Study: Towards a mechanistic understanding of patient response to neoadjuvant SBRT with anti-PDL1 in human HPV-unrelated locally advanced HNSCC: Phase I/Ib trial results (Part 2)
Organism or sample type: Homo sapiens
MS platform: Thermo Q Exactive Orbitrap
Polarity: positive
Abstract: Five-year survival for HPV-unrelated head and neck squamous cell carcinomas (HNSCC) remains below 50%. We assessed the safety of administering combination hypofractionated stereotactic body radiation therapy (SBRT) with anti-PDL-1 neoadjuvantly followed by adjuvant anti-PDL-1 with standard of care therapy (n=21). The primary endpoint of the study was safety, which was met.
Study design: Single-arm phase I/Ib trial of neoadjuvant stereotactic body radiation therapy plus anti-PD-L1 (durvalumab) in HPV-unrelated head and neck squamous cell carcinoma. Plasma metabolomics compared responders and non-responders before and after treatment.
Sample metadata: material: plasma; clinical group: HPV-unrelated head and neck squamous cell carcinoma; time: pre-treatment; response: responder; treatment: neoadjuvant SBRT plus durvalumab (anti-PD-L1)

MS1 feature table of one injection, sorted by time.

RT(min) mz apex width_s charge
1.34 86.084 2.6e4 21 -
1.34 158.972 1.9e4 3 -
1.35 176.013 8.7e4 40 -
1.35 116.966 5.7e4 20 -
1.35 127.075 3.6e4 13 -
1.35 169.960 2.3e4 9 -
1.35 97.065 1.9e4 3 -
1.35 199.988 4.2e5 35 -
1.35 190.979 2.5e5 16 -
1.35 162.967 2.3e5 47 -
1.35 120.024 1.9e5 40 -
1.35 161.969 8.5e4 38 -
1.35 132.957 8.4e4 49 -
1.35 110.522 7.1e4 32 -
1.35 186.987 6.9e4 49 -
1.35 119.081 6.5e4 12 -
1.35 180.950 6.5e4 10 -
1.35 188.978 5.2e4 29 -
1.35 117.066 4.2e4 41 -
1.35 163.965 3.2e4 45 -
1.35 250.147 2.3e4 5 -
1.35 187.144 2.2e4 4 -
1.36 141.959 3.8e5 49 -
1.36 79.021 2.5e5 65 -
1.36 159.969 1.6e5 37 -
1.36 192.976 1.5e5 15 -
1.36 126.103 9.6e4 15 -
1.36 97.514 7.5e4 34 -
1.36 151.950 6.5e4 16 -
1.36 103.086 5.4e4 14 -
1.36 102.066 4.7e4 24 -
1.36 167.963 4.6e4 10 -
1.36 125.529 2.9e4 20 -
1.36 153.074 2.4e4 9 -
1.36 166.981 2.4e4 4 -
1.36 139.963 2.3e4 19 -
1.36 212.003 2.1e4 5 -
1.36 144.138 2.1e4 4 -
1.37 138.986 1.8e5 22 -
1.37 324.216 1.2e5 33 -
